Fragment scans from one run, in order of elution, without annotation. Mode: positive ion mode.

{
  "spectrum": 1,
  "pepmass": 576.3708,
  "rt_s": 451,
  "mz_array": [117.098, 175.135, 375.200, 433.246, 540.350, 540.859, 541.367, 573.375, 574.353, 576.368],
  "intensity_array": [3, 2, 3, 3, 3, 4, 2, 3, 2, 100]
}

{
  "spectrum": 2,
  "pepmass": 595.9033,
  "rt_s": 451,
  "mz_array": [103.046, 117.097, 157.128, 175.140, 419.226, 447.299, 562.372, 562.867, 569.384, 593.358],
  "intensity_array": [69, 53, 57, 61, 57, 47, 100, 62, 73, 56]
}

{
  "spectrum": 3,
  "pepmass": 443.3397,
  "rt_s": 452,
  "mz_array": [107.091, 119.093, 121.110, 145.107, 151.082, 163.154, 165.096, 191.109, 201.169, 443.336],
  "intensity_array": [3, 4, 3, 4, 7, 4, 17, 3, 4, 100]
}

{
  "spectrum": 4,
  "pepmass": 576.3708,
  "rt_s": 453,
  "mz_array": [103.046, 117.098, 175.136, 276.076, 540.355, 540.862, 547.371, 547.875, 549.325, 576.369],
  "intensity_array": [2, 3, 2, 2, 2, 2, 2, 2, 1, 100]
}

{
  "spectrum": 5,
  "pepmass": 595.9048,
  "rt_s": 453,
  "mz_array": [103.045, 117.099, 131.077, 175.137, 303.143, 389.255, 419.227, 477.270, 562.372, 569.379],
  "intensity_array": [37, 100, 29, 33, 29, 28, 49, 33, 61, 75]
}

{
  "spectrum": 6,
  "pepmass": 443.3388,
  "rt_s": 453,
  "mz_array": [109.108, 135.122, 147.126, 151.085, 165.058, 165.096, 191.113, 215.187, 229.199, 443.339],
  "intensity_array": [4, 5, 5, 6, 3, 13, 3, 3, 4, 100]
}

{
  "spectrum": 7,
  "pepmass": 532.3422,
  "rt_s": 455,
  "mz_array": [496.331, 496.837, 497.334, 532.343],
  "intensity_array": [41, 21, 8, 100]
}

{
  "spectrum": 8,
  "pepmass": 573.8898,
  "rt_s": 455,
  "mz_array": [103.043, 108.095, 117.099, 175.134, 177.120, 276.070, 433.244, 491.286, 547.365, 547.862],
  "intensity_array": [81, 46, 53, 76, 45, 48, 100, 48, 82, 60]
}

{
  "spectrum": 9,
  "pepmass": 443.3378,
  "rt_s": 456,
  "mz_array": [109.106, 133.105, 135.124, 145.106, 151.082, 161.136, 165.096, 166.100, 187.152, 443.335],
  "intensity_array": [9, 6, 7, 5, 5, 10, 20, 7, 5, 100]
}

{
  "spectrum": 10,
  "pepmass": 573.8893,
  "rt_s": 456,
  "mz_array": [117.098, 540.351, 540.867, 547.359, 549.328, 570.376, 571.401],
  "intensity_array": [100, 74, 43, 77, 63, 50, 58]
}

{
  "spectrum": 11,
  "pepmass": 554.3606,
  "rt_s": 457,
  "mz_array": [525.350, 551.362, 554.358],
  "intensity_array": [3, 3, 100]
}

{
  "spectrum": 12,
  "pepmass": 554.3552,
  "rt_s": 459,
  "mz_array": [117.098, 505.303, 525.355, 526.359, 554.357],
  "intensity_array": [3, 3, 7, 3, 100]
}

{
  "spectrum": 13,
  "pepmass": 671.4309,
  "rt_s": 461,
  "mz_array": [117.098, 131.076, 157.108, 175.136, 233.180, 430.291, 635.415, 635.920, 636.435, 671.429],
  "intensity_array": [6, 2, 4, 6, 2, 2, 3, 2, 2, 100]
}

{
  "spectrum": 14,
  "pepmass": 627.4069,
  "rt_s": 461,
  "mz_array": [117.097, 131.076, 313.202, 567.364, 591.398, 591.890, 592.888, 627.403],
  "intensity_array": [4, 7, 2, 2, 8, 5, 2, 100]
}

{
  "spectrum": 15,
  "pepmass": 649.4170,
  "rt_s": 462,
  "mz_array": [117.096, 131.078, 175.136, 613.401, 613.905, 614.413, 620.911, 647.400, 647.435, 649.418],
  "intensity_array": [5, 2, 3, 4, 3, 2, 3, 2, 3, 100]
}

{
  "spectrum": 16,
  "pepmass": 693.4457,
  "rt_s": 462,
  "mz_array": [117.097, 175.139, 186.129, 377.185, 389.253, 609.342, 657.428, 690.457, 691.448, 693.443],
  "intensity_array": [6, 4, 3, 3, 3, 3, 4, 3, 4, 100]
}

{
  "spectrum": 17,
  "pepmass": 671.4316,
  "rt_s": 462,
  "mz_array": [117.098, 131.077, 175.137, 233.180, 449.239, 507.274, 623.364, 635.926, 642.431, 671.430],
  "intensity_array": [6, 3, 5, 2, 3, 2, 3, 2, 3, 100]
}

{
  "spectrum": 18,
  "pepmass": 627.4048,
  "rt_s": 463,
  "mz_array": [87.050, 103.046, 117.098, 131.076, 175.140, 233.177, 591.396, 592.389, 598.398, 627.402],
  "intensity_array": [2, 2, 4, 2, 4, 2, 2, 2, 2, 100]
}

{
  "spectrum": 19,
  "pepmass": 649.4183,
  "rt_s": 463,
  "mz_array": [103.045, 117.097, 175.137, 347.174, 405.214, 613.410, 620.415, 621.422, 647.440, 649.417],
  "intensity_array": [1, 5, 2, 2, 2, 2, 4, 1, 2, 100]
}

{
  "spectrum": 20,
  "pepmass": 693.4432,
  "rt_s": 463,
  "mz_array": [115.081, 117.098, 175.136, 255.163, 306.280, 377.186, 657.929, 667.392, 690.463, 693.443],
  "intensity_array": [3, 6, 5, 2, 3, 3, 3, 3, 3, 100]
}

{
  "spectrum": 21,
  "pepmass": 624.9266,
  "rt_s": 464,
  "mz_array": [117.097, 131.077, 175.138, 233.180, 591.393, 593.350, 598.396, 598.901, 621.410, 622.029],
  "intensity_array": [54, 30, 47, 25, 21, 24, 41, 27, 27, 100]
}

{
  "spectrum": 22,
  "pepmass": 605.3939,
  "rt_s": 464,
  "mz_array": [101.103, 103.045, 117.098, 165.097, 175.139, 487.339, 569.377, 576.895, 602.375, 605.391],
  "intensity_array": [2, 3, 6, 11, 3, 2, 2, 1, 2, 100]
}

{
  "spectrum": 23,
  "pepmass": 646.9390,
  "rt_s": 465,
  "mz_array": [115.082, 117.096, 157.109, 175.138, 233.179, 405.208, 471.386, 620.414, 643.434, 643.937],
  "intensity_array": [38, 100, 46, 58, 40, 49, 50, 44, 37, 35]
}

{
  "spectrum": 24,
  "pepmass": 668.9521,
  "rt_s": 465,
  "mz_array": [117.096, 175.139, 275.111, 635.408, 638.411, 642.432, 665.443, 665.953, 666.438, 667.392],
  "intensity_array": [77, 27, 24, 28, 24, 31, 100, 52, 29, 32]
}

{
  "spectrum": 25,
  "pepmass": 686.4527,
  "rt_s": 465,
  "mz_array": [99.087, 117.096, 175.139, 310.186, 595.385, 649.914, 682.918, 683.480, 684.475, 686.453],
  "intensity_array": [3, 6, 8, 4, 4, 4, 8, 5, 4, 100]
}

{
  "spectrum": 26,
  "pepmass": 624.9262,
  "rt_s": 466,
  "mz_array": [103.046, 117.098, 175.137, 540.005, 593.341, 598.401, 598.909, 621.417, 622.029, 623.359],
  "intensity_array": [36, 52, 40, 27, 24, 48, 42, 41, 100, 25]
}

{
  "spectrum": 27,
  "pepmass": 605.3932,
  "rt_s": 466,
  "mz_array": [117.098, 165.096, 175.138, 375.199, 431.387, 491.292, 576.392, 576.898, 603.405, 605.389],
  "intensity_array": [4, 16, 2, 2, 2, 2, 3, 3, 3, 100]
}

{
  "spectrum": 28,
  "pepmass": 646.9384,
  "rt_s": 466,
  "mz_array": [117.099, 131.092, 471.381, 472.386, 613.410, 620.912, 637.378, 643.425, 643.940, 645.411],
  "intensity_array": [23, 19, 100, 20, 18, 30, 20, 42, 34, 23]
}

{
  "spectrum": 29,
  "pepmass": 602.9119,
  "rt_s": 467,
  "mz_array": [103.045, 117.098, 165.096, 233.177, 313.200, 375.204, 549.326, 576.384, 576.888, 601.357],
  "intensity_array": [22, 33, 100, 25, 21, 21, 31, 36, 41, 27]
}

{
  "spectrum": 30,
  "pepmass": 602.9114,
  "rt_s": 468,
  "mz_array": [103.046, 117.096, 165.097, 175.139, 233.177, 313.202, 569.374, 576.387, 576.886, 601.360],
  "intensity_array": [42, 31, 100, 33, 36, 26, 26, 29, 25, 23]
}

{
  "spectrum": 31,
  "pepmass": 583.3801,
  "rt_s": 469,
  "mz_array": [87.048, 117.099, 554.362, 583.377],
  "intensity_array": [3, 5, 4, 100]
}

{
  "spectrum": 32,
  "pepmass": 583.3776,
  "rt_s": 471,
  "mz_array": [117.098, 175.142, 331.218, 554.375, 554.883, 563.335, 583.376],
  "intensity_array": [5, 2, 2, 5, 4, 2, 100]
}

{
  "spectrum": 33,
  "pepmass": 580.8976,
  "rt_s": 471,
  "mz_array": [117.100, 175.140, 554.374, 554.878],
  "intensity_array": [81, 96, 100, 99]
}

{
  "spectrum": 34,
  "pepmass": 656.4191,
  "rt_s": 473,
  "mz_array": [117.098, 131.077, 175.140, 389.252, 620.407, 620.921, 656.422],
  "intensity_array": [5, 6, 4, 3, 7, 8, 100]
}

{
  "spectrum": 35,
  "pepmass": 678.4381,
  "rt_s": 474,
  "mz_array": [103.045, 117.097, 131.076, 233.176, 389.253, 642.429, 649.442, 649.932, 675.454, 678.436],
  "intensity_array": [3, 5, 3, 3, 4, 4, 3, 3, 3, 100]
}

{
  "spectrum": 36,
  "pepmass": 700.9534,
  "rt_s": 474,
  "mz_array": [99.085, 117.097, 157.105, 175.139, 389.254, 449.239, 505.344, 507.278, 664.438, 700.952],
  "intensity_array": [2, 7, 3, 7, 3, 4, 2, 3, 3, 100]
}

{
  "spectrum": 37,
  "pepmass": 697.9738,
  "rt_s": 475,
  "mz_array": [117.098, 158.078, 175.137, 233.178, 389.252, 449.236, 565.330, 681.412, 694.463, 694.965],
  "intensity_array": [51, 20, 43, 26, 19, 23, 23, 19, 100, 29]
}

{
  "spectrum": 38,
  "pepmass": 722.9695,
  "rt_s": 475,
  "mz_array": [99.087, 117.095, 175.138, 215.150, 233.178, 313.201, 389.253, 609.331, 686.427, 722.965],
  "intensity_array": [3, 10, 5, 4, 4, 2, 3, 2, 2, 100]
}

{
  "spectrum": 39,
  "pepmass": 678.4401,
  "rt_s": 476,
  "mz_array": [103.047, 117.098, 175.138, 313.205, 331.211, 389.250, 405.216, 579.338, 649.433, 678.438],
  "intensity_array": [2, 5, 4, 2, 2, 2, 2, 2, 2, 100]
}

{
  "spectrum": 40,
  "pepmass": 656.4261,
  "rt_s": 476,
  "mz_array": [99.086, 117.098, 175.136, 233.179, 361.190, 593.358, 596.057, 627.424, 651.393, 656.425],
  "intensity_array": [2, 7, 2, 2, 2, 2, 2, 2, 2, 100]
}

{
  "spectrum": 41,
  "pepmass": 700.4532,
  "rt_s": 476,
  "mz_array": [117.097, 157.112, 175.138, 233.180, 333.160, 507.282, 623.363, 664.416, 681.404, 700.452],
  "intensity_array": [3, 2, 4, 2, 2, 3, 3, 2, 2, 100]
}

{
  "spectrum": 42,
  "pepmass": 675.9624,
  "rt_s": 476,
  "mz_array": [87.050, 103.047, 115.082, 117.099, 175.139, 233.178, 347.172, 637.377, 649.439, 672.449],
  "intensity_array": [24, 23, 26, 100, 71, 28, 22, 22, 36, 35]
}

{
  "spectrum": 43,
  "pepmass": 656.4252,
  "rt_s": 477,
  "mz_array": [117.096, 157.128, 175.137, 361.186, 389.256, 447.292, 535.312, 593.357, 651.393, 656.424],
  "intensity_array": [5, 2, 4, 2, 2, 2, 2, 2, 2, 100]
}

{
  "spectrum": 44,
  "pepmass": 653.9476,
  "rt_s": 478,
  "mz_array": [117.097, 175.139, 361.187, 419.224, 477.273, 535.311, 627.419, 627.929, 650.428, 651.403],
  "intensity_array": [91, 100, 41, 40, 30, 40, 40, 29, 36, 68]
}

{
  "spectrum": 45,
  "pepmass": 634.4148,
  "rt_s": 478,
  "mz_array": [103.047, 117.098, 175.136, 433.242, 447.300, 549.325, 605.402, 607.371, 631.407, 634.411],
  "intensity_array": [3, 4, 3, 2, 2, 2, 2, 2, 2, 100]
}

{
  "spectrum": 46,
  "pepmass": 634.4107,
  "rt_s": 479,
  "mz_array": [117.098, 175.137, 375.205, 433.242, 491.280, 549.324, 605.406, 605.914, 631.417, 634.411],
  "intensity_array": [5, 4, 3, 3, 2, 2, 3, 2, 2, 100]
}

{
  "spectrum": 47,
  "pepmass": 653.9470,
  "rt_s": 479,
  "mz_array": [117.095, 175.139, 233.175, 361.181, 389.255, 593.351, 627.420, 650.435, 650.938, 651.405],
  "intensity_array": [100, 78, 51, 63, 60, 57, 63, 75, 57, 68]
}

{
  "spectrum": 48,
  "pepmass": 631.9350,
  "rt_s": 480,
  "mz_array": [99.088, 103.046, 117.098, 175.140, 233.181, 313.203, 433.250, 491.285, 598.901, 605.396],
  "intensity_array": [43, 65, 100, 85, 39, 40, 61, 87, 40, 44]
}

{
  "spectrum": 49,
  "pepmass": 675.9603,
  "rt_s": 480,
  "mz_array": [103.046, 175.138, 313.209, 649.932, 671.941, 672.456, 672.948, 673.452, 674.410],
  "intensity_array": [31, 38, 18, 30, 27, 100, 54, 27, 37]
}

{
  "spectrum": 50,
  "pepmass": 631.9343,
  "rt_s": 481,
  "mz_array": [103.044, 117.096, 175.138, 353.233, 389.256, 433.240, 491.287, 576.694, 628.429, 629.424],
  "intensity_array": [37, 100, 91, 62, 46, 47, 73, 43, 83, 38]
}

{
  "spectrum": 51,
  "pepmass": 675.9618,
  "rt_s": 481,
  "mz_array": [115.081, 117.097, 131.075, 175.140, 671.947, 672.449, 672.943, 673.468],
  "intensity_array": [31, 51, 40, 31, 29, 100, 63, 45]
}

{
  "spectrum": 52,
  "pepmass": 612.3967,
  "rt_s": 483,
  "mz_array": [87.052, 117.095, 233.186, 371.248, 563.333, 583.402, 583.895, 612.398],
  "intensity_array": [2, 3, 2, 2, 2, 4, 2, 100]
}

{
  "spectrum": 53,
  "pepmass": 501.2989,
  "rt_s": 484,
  "mz_array": [481.332, 498.359, 499.342, 501.299],
  "intensity_array": [3, 2, 100, 48]
}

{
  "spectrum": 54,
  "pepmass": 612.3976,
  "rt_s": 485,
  "mz_array": [87.052, 117.097, 140.074, 279.232, 389.221, 389.255, 563.339, 583.886, 584.400, 612.397],
  "intensity_array": [3, 3, 3, 3, 3, 3, 3, 3, 3, 100]
}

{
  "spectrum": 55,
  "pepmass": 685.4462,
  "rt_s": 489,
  "mz_array": [117.096, 157.111, 175.138, 233.181, 331.214, 419.224, 447.291, 535.311, 651.399, 685.445],
  "intensity_array": [4, 2, 4, 3, 2, 2, 2, 2, 2, 100]
}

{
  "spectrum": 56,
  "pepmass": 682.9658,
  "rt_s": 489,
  "mz_array": [117.098, 157.108, 175.140, 419.230, 447.297, 477.272, 651.398, 656.448, 679.460, 680.461],
  "intensity_array": [92, 51, 100, 72, 45, 57, 54, 46, 93, 59]
}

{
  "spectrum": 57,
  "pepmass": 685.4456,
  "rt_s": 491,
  "mz_array": [103.045, 117.098, 157.110, 175.139, 233.180, 361.187, 419.223, 593.351, 651.390, 685.446],
  "intensity_array": [3, 5, 3, 5, 4, 3, 3, 3, 2, 100]
}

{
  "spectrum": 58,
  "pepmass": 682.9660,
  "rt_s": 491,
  "mz_array": [115.080, 117.097, 175.139, 233.180, 291.220, 361.185, 477.269, 593.355, 651.391, 679.452],
  "intensity_array": [54, 75, 100, 45, 43, 73, 55, 69, 53, 92]
}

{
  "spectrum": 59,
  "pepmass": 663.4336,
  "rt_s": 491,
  "mz_array": [103.045, 117.098, 233.176, 255.159, 331.215, 491.283, 505.340, 607.366, 634.923, 663.431],
  "intensity_array": [4, 6, 2, 2, 2, 3, 2, 3, 2, 100]
}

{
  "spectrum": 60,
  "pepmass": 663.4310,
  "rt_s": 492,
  "mz_array": [99.085, 103.044, 117.096, 175.138, 389.251, 447.294, 491.281, 549.325, 607.360, 663.430],
  "intensity_array": [3, 3, 5, 4, 2, 2, 2, 3, 3, 100]
}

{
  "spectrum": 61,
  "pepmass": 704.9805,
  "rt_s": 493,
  "mz_array": [81.037, 117.099, 157.129, 184.080, 186.130, 389.248, 423.331, 701.471, 701.963],
  "intensity_array": [13, 25, 15, 18, 14, 17, 18, 100, 47]
}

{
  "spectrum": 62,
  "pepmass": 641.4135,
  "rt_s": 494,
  "mz_array": [117.098, 157.127, 371.240, 389.215, 505.302, 581.388, 581.713, 612.408, 612.914, 641.416],
  "intensity_array": [5, 4, 4, 4, 4, 7, 3, 7, 4, 100]
}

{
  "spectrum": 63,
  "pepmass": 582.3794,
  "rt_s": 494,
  "mz_array": [89.066, 115.080, 117.097, 313.203, 371.241, 389.253, 447.300, 539.297, 579.394, 582.378],
  "intensity_array": [8, 7, 13, 8, 7, 16, 10, 7, 8, 100]
}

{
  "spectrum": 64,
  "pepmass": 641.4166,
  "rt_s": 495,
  "mz_array": [117.060, 117.097, 389.218, 447.249, 505.302, 581.383, 581.712, 612.409, 612.921, 641.418],
  "intensity_array": [3, 5, 4, 3, 2, 2, 2, 3, 3, 100]
}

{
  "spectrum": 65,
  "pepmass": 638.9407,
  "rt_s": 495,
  "mz_array": [99.087, 117.098, 233.180, 389.221, 505.313, 612.411, 612.921, 635.412, 635.728, 637.381],
  "intensity_array": [78, 60, 61, 65, 100, 79, 61, 97, 91, 66]
}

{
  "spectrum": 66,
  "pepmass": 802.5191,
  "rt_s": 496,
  "mz_array": [117.097, 157.128, 175.139, 186.127, 233.179, 389.254, 401.342, 447.294, 769.463, 802.517],
  "intensity_array": [10, 8, 8, 4, 5, 6, 7, 7, 5, 100]
}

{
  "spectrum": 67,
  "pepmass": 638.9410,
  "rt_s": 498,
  "mz_array": [117.097, 313.201, 393.092, 505.303, 525.185, 581.242, 612.426, 635.414, 635.734, 637.301],
  "intensity_array": [36, 31, 63, 29, 52, 100, 33, 43, 32, 62]
}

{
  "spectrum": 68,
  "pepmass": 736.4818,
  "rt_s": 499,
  "mz_array": [117.097, 157.110, 175.139, 233.181, 313.199, 331.215, 447.292, 505.339, 579.340, 736.478],
  "intensity_array": [6, 3, 7, 3, 2, 3, 3, 4, 2, 100]
}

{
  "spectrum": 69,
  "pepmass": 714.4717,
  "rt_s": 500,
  "mz_array": [99.087, 117.097, 175.136, 331.213, 389.253, 419.225, 447.296, 651.396, 709.428, 714.466],
  "intensity_array": [2, 6, 4, 2, 3, 3, 2, 3, 3, 100]
}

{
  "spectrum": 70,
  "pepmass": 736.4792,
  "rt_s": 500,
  "mz_array": [117.097, 157.128, 175.138, 186.129, 215.152, 389.254, 447.294, 463.253, 695.425, 736.479],
  "intensity_array": [8, 4, 5, 5, 3, 3, 4, 3, 3, 100]
}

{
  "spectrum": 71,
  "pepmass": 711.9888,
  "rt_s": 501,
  "mz_array": [99.088, 117.098, 175.137, 186.131, 233.180, 389.256, 419.232, 651.397, 708.468, 709.428],
  "intensity_array": [27, 67, 100, 31, 41, 30, 29, 37, 61, 27]
}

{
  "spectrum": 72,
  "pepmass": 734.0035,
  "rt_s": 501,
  "mz_array": [117.096, 157.110, 175.138, 186.131, 233.180, 347.170, 371.241, 389.255, 730.486, 730.992],
  "intensity_array": [100, 44, 87, 65, 73, 52, 42, 42, 92, 52]
}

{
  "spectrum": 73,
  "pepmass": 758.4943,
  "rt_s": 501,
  "mz_array": [103.046, 117.098, 175.138, 186.127, 233.179, 389.252, 447.289, 505.342, 681.414, 758.493],
  "intensity_array": [5, 10, 10, 5, 5, 4, 5, 4, 3, 100]
}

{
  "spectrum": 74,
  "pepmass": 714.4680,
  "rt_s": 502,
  "mz_array": [87.050, 103.047, 117.096, 175.138, 215.150, 233.178, 447.295, 651.398, 709.447, 714.467],
  "intensity_array": [2, 3, 7, 4, 2, 3, 3, 3, 2, 100]
}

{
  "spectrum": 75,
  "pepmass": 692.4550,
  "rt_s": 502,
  "mz_array": [103.045, 117.097, 157.108, 157.129, 175.138, 233.180, 331.219, 549.322, 665.408, 692.454],
  "intensity_array": [2, 5, 2, 2, 6, 3, 3, 3, 3, 100]
}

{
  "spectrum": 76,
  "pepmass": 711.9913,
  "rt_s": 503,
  "mz_array": [99.089, 117.097, 157.108, 233.178, 361.182, 389.256, 708.472, 708.791, 709.133, 709.441],
  "intensity_array": [41, 100, 40, 60, 40, 67, 88, 60, 82, 84]
}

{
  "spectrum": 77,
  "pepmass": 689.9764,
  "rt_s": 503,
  "mz_array": [117.096, 157.129, 175.139, 389.254, 433.244, 447.297, 491.282, 505.338, 630.084, 686.455],
  "intensity_array": [100, 38, 69, 49, 40, 51, 40, 46, 37, 45]
}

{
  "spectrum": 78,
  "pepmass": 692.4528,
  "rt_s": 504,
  "mz_array": [103.045, 117.096, 175.140, 186.128, 233.179, 389.260, 433.247, 607.372, 665.404, 692.454],
  "intensity_array": [3, 5, 6, 2, 3, 3, 3, 4, 2, 100]
}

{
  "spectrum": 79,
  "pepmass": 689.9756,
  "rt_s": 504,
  "mz_array": [103.045, 117.097, 175.137, 177.118, 233.181, 549.322, 607.369, 665.400, 686.455, 686.961],
  "intensity_array": [50, 100, 46, 29, 33, 37, 45, 29, 47, 30]
}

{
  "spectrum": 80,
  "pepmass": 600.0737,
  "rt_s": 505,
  "mz_array": [89.067, 117.095, 175.136, 313.205, 331.212, 371.246, 389.250, 447.296, 505.341, 597.343],
  "intensity_array": [60, 94, 76, 52, 70, 87, 100, 54, 69, 52]
}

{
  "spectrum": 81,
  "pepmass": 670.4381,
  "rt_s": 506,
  "mz_array": [99.088, 115.084, 117.097, 133.090, 175.137, 389.219, 447.253, 447.295, 563.344, 670.438],
  "intensity_array": [4, 4, 5, 3, 4, 5, 3, 3, 3, 100]
}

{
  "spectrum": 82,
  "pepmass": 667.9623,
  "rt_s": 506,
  "mz_array": [117.098, 175.140, 233.183, 447.260, 563.355, 621.377, 664.762, 665.099, 665.421, 665.770],
  "intensity_array": [60, 34, 31, 41, 30, 49, 84, 100, 52, 30]
}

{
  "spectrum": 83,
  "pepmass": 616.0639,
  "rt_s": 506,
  "mz_array": [117.097, 233.179, 389.259, 447.297, 583.392, 612.412, 612.915, 613.420, 613.916, 616.067],
  "intensity_array": [17, 8, 12, 12, 26, 43, 100, 45, 15, 48]
}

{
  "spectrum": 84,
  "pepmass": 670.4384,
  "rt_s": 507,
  "mz_array": [117.097, 175.135, 313.202, 389.213, 447.258, 447.296, 505.305, 563.345, 641.429, 670.439],
  "intensity_array": [6, 3, 2, 3, 2, 3, 3, 2, 3, 100]
}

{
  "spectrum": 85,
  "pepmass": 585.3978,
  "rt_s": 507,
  "mz_array": [117.096, 175.138, 313.204, 331.220, 389.253, 447.297, 505.341, 578.360, 582.386, 583.398],
  "intensity_array": [83, 95, 75, 54, 100, 77, 54, 56, 53, 51]
}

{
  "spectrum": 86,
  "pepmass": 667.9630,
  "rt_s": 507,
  "mz_array": [117.097, 175.139, 233.176, 389.254, 447.268, 505.322, 641.432, 664.763, 665.095, 665.429],
  "intensity_array": [41, 17, 12, 11, 19, 12, 17, 53, 100, 47]
}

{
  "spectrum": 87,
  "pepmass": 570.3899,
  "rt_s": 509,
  "mz_array": [117.098, 133.094, 175.138, 371.241, 389.253, 440.273, 447.275, 505.343, 563.378, 567.356],
  "intensity_array": [58, 50, 52, 58, 100, 54, 50, 54, 48, 66]
}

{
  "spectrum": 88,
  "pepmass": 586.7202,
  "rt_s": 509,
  "mz_array": [117.098, 175.138, 389.248, 447.290, 505.345, 519.266, 553.327, 563.371, 584.381, 586.715],
  "intensity_array": [10, 12, 13, 10, 10, 10, 12, 10, 10, 100]
}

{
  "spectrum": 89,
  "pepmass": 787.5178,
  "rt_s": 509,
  "mz_array": [117.098, 157.108, 175.139, 215.149, 233.180, 389.248, 447.292, 623.367, 739.447, 787.513],
  "intensity_array": [10, 4, 9, 3, 3, 3, 3, 3, 3, 100]
}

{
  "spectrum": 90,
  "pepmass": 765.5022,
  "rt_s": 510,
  "mz_array": [117.098, 157.110, 157.126, 175.137, 233.179, 347.171, 389.252, 521.295, 637.375, 765.501],
  "intensity_array": [10, 4, 4, 7, 4, 4, 3, 3, 3, 100]
}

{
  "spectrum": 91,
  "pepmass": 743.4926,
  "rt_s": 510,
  "mz_array": [117.098, 157.107, 157.126, 175.137, 389.258, 447.297, 477.275, 505.333, 563.382, 743.488],
  "intensity_array": [9, 4, 3, 6, 4, 3, 3, 3, 3, 100]
}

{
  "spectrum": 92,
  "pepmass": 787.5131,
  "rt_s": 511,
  "mz_array": [99.087, 117.098, 157.109, 157.128, 175.138, 186.130, 233.181, 391.193, 623.361, 787.515],
  "intensity_array": [4, 10, 6, 4, 7, 6, 5, 4, 3, 100]
}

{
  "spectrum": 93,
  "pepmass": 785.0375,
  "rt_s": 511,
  "mz_array": [99.086, 103.045, 108.093, 117.098, 157.112, 175.139, 233.181, 781.025, 781.525, 782.029],
  "intensity_array": [28, 33, 24, 93, 26, 56, 31, 76, 100, 54]
}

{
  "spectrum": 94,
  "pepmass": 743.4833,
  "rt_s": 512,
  "mz_array": [103.045, 117.097, 175.137, 186.128, 233.180, 389.256, 447.296, 535.312, 593.348, 743.489],
  "intensity_array": [3, 6, 6, 3, 3, 4, 3, 4, 3, 100]
}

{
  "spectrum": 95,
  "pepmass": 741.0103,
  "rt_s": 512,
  "mz_array": [117.097, 157.108, 157.128, 175.140, 186.131, 389.255, 419.233, 447.298, 593.350, 737.500],
  "intensity_array": [100, 66, 90, 98, 49, 87, 58, 74, 57, 73]
}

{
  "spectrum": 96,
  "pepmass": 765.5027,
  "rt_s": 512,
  "mz_array": [99.089, 117.097, 175.139, 186.131, 233.180, 389.256, 447.297, 505.338, 695.420, 765.502],
  "intensity_array": [4, 8, 8, 6, 7, 5, 4, 4, 5, 100]
}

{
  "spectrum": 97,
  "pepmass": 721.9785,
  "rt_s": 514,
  "mz_array": [103.046, 117.099, 157.111, 175.138, 233.181, 375.202, 389.254, 491.285, 607.369, 721.976],
  "intensity_array": [4, 8, 5, 4, 3, 4, 4, 4, 3, 100]
}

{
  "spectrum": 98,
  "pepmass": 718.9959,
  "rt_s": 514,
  "mz_array": [103.044, 115.080, 117.095, 157.128, 175.139, 233.179, 375.200, 447.296, 549.324, 665.404],
  "intensity_array": [41, 48, 81, 43, 100, 35, 37, 34, 36, 36]
}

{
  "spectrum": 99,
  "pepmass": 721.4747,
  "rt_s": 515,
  "mz_array": [87.052, 117.096, 175.138, 375.202, 433.244, 447.292, 491.290, 607.367, 665.406, 721.474],
  "intensity_array": [3, 5, 6, 5, 5, 3, 5, 5, 3, 100]
}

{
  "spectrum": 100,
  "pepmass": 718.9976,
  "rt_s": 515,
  "mz_array": [103.046, 115.081, 117.097, 157.129, 175.138, 186.127, 433.243, 665.423, 692.485, 715.481],
  "intensity_array": [43, 56, 90, 39, 100, 50, 45, 44, 42, 67]
}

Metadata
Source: Mus musculus
Instrument: impact
Sample: latitude and longitude as deposited: 32.84 N, 117.26 W; infection phase: pre; extract: 50% methanol; treatment: Trypanosoma cruzi infection (CL+Luc); time: day 0 post-infection; health: Chagas disease (infected); method: LC-MS C18 positive ESI, maXis Impact; material: feces
